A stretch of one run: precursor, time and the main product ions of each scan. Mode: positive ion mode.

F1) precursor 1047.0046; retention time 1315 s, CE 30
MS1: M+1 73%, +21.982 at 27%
m/z (Th), RelativeIntensity
161.041, 79
405.036, 99
582.753, 94
655.467, 100

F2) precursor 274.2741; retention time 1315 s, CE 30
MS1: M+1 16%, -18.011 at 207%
m/z (Th), RelativeIntensity
231.568, 13
274.273, 100

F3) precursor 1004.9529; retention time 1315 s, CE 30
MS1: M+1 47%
m/z (Th), RelativeIntensity
154.930, 94
307.144, 94
314.758, 92
839.110, 100

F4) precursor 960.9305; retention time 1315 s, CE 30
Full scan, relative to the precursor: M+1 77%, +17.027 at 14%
m/z (Th), RelativeIntensity
297.686, 45
363.779, 52
378.814, 48
603.534, 56
617.542, 43
647.590, 77
661.615, 100

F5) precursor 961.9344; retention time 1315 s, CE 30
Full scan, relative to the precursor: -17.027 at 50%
m/z (Th), RelativeIntensity
109.101, 44
121.102, 25
123.117, 30
143.834, 25
281.006, 23
605.552, 54
619.569, 67
633.574, 51
646.994, 24
647.598, 32
649.610, 53
661.616, 100
662.620, 27
663.628, 49
675.639, 28
677.644, 75

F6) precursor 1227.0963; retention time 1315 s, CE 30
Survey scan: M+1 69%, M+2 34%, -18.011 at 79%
m/z (Th), RelativeIntensity
177.622, 86
241.848, 88
352.797, 99
535.235, 100

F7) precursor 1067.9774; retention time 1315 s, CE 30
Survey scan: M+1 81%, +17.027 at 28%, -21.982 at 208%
m/z (Th), RelativeIntensity
112.251, 86
140.413, 85
239.185, 76
345.723, 100
402.126, 82

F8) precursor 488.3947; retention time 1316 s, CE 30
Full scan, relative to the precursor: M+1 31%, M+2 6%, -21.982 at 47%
m/z (Th), RelativeIntensity
66.845, 87
78.525, 100
121.192, 97
281.470, 96
463.132, 94

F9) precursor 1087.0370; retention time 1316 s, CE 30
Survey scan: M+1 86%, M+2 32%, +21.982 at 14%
m/z (Th), RelativeIntensity
229.632, 80
236.675, 79
240.690, 77
300.479, 100
919.821, 89

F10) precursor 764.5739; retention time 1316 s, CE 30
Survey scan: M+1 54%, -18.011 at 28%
m/z (Th), RelativeIntensity
102.128, 100
300.116, 2
484.716, 3
631.097, 2

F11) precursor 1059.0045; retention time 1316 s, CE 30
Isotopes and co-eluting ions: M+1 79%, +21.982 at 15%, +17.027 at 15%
m/z (Th), RelativeIntensity
115.278, 99
154.724, 94
677.242, 100

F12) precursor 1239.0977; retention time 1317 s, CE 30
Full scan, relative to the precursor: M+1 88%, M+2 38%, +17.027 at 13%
m/z (Th), RelativeIntensity
137.132, 40
149.132, 79
161.134, 42
249.002, 33
325.272, 68
347.390, 39
575.503, 100
902.844, 38

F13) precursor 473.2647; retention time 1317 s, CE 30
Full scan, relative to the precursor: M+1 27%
m/z (Th), RelativeIntensity
53.996, 30
59.060, 100
88.026, 32
88.112, 34
342.778, 38

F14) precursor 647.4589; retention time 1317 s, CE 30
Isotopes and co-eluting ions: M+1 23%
m/z (Th), RelativeIntensity
73.775, 14
75.277, 13
114.681, 13
143.131, 13
143.580, 13
146.197, 14
415.044, 13
647.457, 100

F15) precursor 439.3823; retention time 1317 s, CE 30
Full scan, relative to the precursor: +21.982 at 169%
m/z (Th), RelativeIntensity
83.801, 88
89.060, 100
102.600, 94
240.152, 92

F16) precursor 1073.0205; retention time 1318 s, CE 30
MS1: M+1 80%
m/z (Th), RelativeIntensity
125.407, 74
218.597, 71
246.067, 77
452.502, 79
1068.535, 100

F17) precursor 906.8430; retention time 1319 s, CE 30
m/z (Th), RelativeIntensity
95.085, 59
97.101, 62
131.843, 64
241.039, 64
605.563, 97
619.562, 100
764.136, 78

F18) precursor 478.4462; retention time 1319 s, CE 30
m/z (Th), RelativeIntensity
88.112, 100

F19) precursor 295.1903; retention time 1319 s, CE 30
m/z (Th), RelativeIntensity
74.160, 88
101.520, 100
145.977, 89
188.045, 75
208.374, 82

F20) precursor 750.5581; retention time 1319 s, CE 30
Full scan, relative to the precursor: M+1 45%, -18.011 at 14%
m/z (Th), RelativeIntensity
88.112, 100
151.270, 2
219.699, 2

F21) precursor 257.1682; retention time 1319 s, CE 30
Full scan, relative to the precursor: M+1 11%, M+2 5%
m/z (Th), RelativeIntensity
101.265, 12
104.497, 9
175.090, 16
214.361, 10
257.167, 100

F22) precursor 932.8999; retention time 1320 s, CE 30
m/z (Th), RelativeIntensity
183.965, 39
619.568, 38
622.176, 36
647.598, 100
839.267, 46

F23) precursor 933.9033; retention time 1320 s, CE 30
m/z (Th), RelativeIntensity
117.100, 73
399.845, 64
620.571, 79
633.578, 74
648.609, 100
753.451, 73
858.146, 75

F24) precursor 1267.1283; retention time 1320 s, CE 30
m/z (Th), RelativeIntensity
137.131, 40
140.936, 40
156.981, 33
163.149, 60
241.781, 35
306.264, 36
339.289, 81
373.121, 38
603.534, 100

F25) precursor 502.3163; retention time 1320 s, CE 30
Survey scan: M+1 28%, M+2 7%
m/z (Th), RelativeIntensity
76.880, 17
88.112, 100
108.559, 20
119.001, 17

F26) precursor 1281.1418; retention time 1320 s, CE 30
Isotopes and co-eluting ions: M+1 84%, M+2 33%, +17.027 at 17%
m/z (Th), RelativeIntensity
171.517, 97
264.540, 100
1096.622, 95

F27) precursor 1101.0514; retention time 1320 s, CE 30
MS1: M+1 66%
m/z (Th), RelativeIntensity
235.881, 72
252.877, 74
390.063, 87
521.133, 100

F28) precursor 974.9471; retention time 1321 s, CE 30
m/z (Th), RelativeIntensity
120.505, 76
151.899, 82
495.536, 88
770.141, 100

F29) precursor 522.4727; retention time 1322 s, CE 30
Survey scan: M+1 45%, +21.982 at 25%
m/z (Th), RelativeIntensity
66.417, 45
78.836, 49
88.112, 100
102.127, 55
142.141, 45
150.677, 44

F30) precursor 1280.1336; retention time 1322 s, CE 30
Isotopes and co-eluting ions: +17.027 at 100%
m/z (Th), RelativeIntensity
178.622, 100
256.428, 88
308.392, 93
378.393, 99
760.490, 94

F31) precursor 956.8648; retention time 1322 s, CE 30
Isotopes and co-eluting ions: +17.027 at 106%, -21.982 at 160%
m/z (Th), RelativeIntensity
101.464, 79
140.691, 78
152.962, 78
168.425, 83
331.433, 78
399.095, 100
593.872, 91

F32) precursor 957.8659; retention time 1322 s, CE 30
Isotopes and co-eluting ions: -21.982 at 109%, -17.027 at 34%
m/z (Th), RelativeIntensity
116.028, 100
172.096, 85
552.323, 92

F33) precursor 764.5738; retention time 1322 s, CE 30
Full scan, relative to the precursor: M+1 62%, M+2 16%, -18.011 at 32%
m/z (Th), RelativeIntensity
102.128, 100
146.292, 3
228.392, 3
255.527, 3
385.219, 2
693.801, 2

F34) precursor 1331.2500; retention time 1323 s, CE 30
m/z (Th), RelativeIntensity
147.117, 72
149.133, 100
682.696, 70
873.176, 53

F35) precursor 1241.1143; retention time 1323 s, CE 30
m/z (Th), RelativeIntensity
181.835, 53
476.233, 57
523.362, 61
577.521, 100

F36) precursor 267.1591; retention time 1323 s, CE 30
m/z (Th), RelativeIntensity
51.261, 87
81.109, 93
100.809, 92
187.667, 100

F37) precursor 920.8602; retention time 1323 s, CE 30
m/z (Th), RelativeIntensity
146.519, 86
154.760, 88
604.918, 90
855.417, 100

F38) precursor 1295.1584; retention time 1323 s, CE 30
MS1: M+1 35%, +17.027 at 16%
m/z (Th), RelativeIntensity
137.981, 90
172.874, 87
242.098, 97
742.048, 100
824.410, 98

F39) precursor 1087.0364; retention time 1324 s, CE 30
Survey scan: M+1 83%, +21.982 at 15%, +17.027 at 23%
m/z (Th), RelativeIntensity
119.578, 100
131.224, 89
171.615, 81
313.348, 86

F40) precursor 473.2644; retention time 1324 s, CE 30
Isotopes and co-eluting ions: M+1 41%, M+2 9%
m/z (Th), RelativeIntensity
59.060, 100
88.112, 34
220.161, 29
289.146, 36
335.661, 31

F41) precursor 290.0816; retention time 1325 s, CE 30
m/z (Th), RelativeIntensity
52.007, 37
106.086, 43
169.967, 46
172.081, 36
187.977, 100
205.988, 57

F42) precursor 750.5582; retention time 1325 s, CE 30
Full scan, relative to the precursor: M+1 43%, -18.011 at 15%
m/z (Th), RelativeIntensity
88.112, 100
136.131, 2
392.926, 2
451.371, 2

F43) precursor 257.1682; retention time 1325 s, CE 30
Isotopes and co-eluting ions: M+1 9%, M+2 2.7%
m/z (Th), RelativeIntensity
175.089, 12
186.152, 10
225.768, 9
235.907, 9
257.168, 100

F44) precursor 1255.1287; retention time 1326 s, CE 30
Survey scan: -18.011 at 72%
m/z (Th), RelativeIntensity
203.889, 100
257.532, 99
755.933, 96

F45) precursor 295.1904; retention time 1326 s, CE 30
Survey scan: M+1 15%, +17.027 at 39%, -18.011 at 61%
m/z (Th), RelativeIntensity
86.011, 92
111.664, 100
114.922, 92
189.068, 98

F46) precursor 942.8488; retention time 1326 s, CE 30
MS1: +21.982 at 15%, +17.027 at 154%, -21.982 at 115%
m/z (Th), RelativeIntensity
165.237, 94
361.017, 91
764.608, 100

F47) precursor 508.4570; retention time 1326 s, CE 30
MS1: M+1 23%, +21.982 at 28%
m/z (Th), RelativeIntensity
88.112, 100
101.978, 29
102.127, 30
234.997, 27
395.986, 29
426.478, 35

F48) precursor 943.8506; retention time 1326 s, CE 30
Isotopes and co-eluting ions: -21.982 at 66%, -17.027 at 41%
m/z (Th), RelativeIntensity
307.827, 90
415.071, 100
471.736, 88
609.575, 85
829.740, 90

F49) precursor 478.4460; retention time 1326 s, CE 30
m/z (Th), RelativeIntensity
88.112, 100

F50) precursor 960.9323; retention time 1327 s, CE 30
m/z (Th), RelativeIntensity
216.566, 100
389.943, 96

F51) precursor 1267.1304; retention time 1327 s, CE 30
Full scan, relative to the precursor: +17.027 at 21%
m/z (Th), RelativeIntensity
131.735, 88
162.513, 84
554.217, 93
970.004, 92
1121.871, 100

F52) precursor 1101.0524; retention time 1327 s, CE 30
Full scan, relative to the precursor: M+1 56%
m/z (Th), RelativeIntensity
241.602, 97
314.578, 91
493.095, 100
900.440, 96

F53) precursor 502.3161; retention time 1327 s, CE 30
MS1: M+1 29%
m/z (Th), RelativeIntensity
56.874, 18
59.356, 21
82.548, 19
88.112, 100
120.326, 18
240.595, 18
243.302, 21
416.360, 21

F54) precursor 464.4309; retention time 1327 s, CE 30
m/z (Th), RelativeIntensity
50.644, 6
51.410, 5
54.110, 6
74.096, 100
76.176, 7
88.112, 17

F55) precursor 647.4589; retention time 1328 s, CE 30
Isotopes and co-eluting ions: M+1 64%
m/z (Th), RelativeIntensity
79.178, 14
87.764, 13
135.613, 12
143.325, 13
217.963, 14
647.455, 100

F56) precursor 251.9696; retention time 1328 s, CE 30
m/z (Th), RelativeIntensity
50.047, 20
56.074, 22
102.128, 100
148.106, 20
202.007, 20

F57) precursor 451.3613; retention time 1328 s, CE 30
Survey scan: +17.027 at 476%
m/z (Th), RelativeIntensity
57.932, 81
113.124, 85
133.085, 100
145.840, 85

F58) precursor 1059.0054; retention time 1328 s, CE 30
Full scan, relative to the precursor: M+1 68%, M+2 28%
m/z (Th), RelativeIntensity
282.759, 100

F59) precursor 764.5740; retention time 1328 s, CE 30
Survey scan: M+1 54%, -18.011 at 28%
m/z (Th), RelativeIntensity
102.128, 100
103.397, 2
249.331, 2
659.242, 2

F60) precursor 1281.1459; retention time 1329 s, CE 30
m/z (Th), RelativeIntensity
135.116, 77
149.133, 90
173.792, 60
214.889, 56
254.146, 54
617.547, 77
618.557, 100

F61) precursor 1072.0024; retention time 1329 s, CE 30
m/z (Th), RelativeIntensity
126.968, 77
147.174, 85
365.193, 100
628.968, 82
1020.886, 84

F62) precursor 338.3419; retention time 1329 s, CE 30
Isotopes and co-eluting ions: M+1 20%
m/z (Th), RelativeIntensity
51.176, 21
70.164, 25
102.497, 23
256.264, 29
308.050, 25
338.343, 100

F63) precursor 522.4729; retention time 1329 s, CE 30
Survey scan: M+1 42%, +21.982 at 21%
m/z (Th), RelativeIntensity
88.112, 100
102.128, 42
170.212, 31
322.658, 36

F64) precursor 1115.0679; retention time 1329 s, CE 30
m/z (Th), RelativeIntensity
151.903, 100
160.615, 77
223.880, 100

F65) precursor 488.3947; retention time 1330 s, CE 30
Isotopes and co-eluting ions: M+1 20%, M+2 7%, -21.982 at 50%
m/z (Th), RelativeIntensity
74.627, 86
80.950, 81
88.112, 70
111.163, 90
154.755, 72
172.722, 77
242.451, 67
347.147, 100

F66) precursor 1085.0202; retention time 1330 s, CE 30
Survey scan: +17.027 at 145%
m/z (Th), RelativeIntensity
118.750, 100
283.394, 89

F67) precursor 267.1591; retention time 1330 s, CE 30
m/z (Th), RelativeIntensity
50.398, 87
57.214, 85
58.997, 87
83.353, 91
92.923, 91
151.393, 100

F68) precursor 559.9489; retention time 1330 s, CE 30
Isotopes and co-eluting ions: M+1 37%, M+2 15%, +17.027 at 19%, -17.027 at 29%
m/z (Th), RelativeIntensity
88.113, 75
346.617, 40
525.895, 91
543.905, 100

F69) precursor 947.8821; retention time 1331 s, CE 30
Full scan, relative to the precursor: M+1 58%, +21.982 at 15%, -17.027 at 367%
m/z (Th), RelativeIntensity
105.719, 29
147.548, 25
158.661, 27
591.572, 47
649.644, 100
833.284, 29

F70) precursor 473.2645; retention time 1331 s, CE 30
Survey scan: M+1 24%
m/z (Th), RelativeIntensity
59.060, 100
72.942, 49
87.984, 51
88.112, 84

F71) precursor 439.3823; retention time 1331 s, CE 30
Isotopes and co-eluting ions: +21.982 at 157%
m/z (Th), RelativeIntensity
53.185, 100
74.111, 94
78.676, 88
101.587, 96

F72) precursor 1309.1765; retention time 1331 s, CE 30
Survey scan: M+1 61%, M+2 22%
m/z (Th), RelativeIntensity
165.850, 81
168.859, 92
220.867, 85
242.202, 80
245.102, 80
277.268, 87
294.789, 78
316.316, 85
371.021, 80
428.657, 83
509.696, 88
544.795, 82
558.148, 81
595.817, 100
655.912, 81
806.750, 78
864.605, 78
1275.219, 84

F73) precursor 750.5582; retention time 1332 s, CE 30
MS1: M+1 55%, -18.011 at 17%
m/z (Th), RelativeIntensity
88.112, 100

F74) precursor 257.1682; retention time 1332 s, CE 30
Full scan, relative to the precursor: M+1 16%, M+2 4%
m/z (Th), RelativeIntensity
122.117, 8
257.167, 100

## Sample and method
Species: Caenorhabditis elegans
Acquired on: Thermo Orbitrap ID-X Tribrid
This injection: material: whole worms (day 1 adults); time: day 1 adult; method: positive mode lipidomics, C18; medium: NGM plates with OP50, 51 mM NaCl; genotype: wild type; chromatography: Reversed phase; Thermo Accucore Vanquish C18+ UHPLC (100 x 2.1mm, 1.5um)
Study: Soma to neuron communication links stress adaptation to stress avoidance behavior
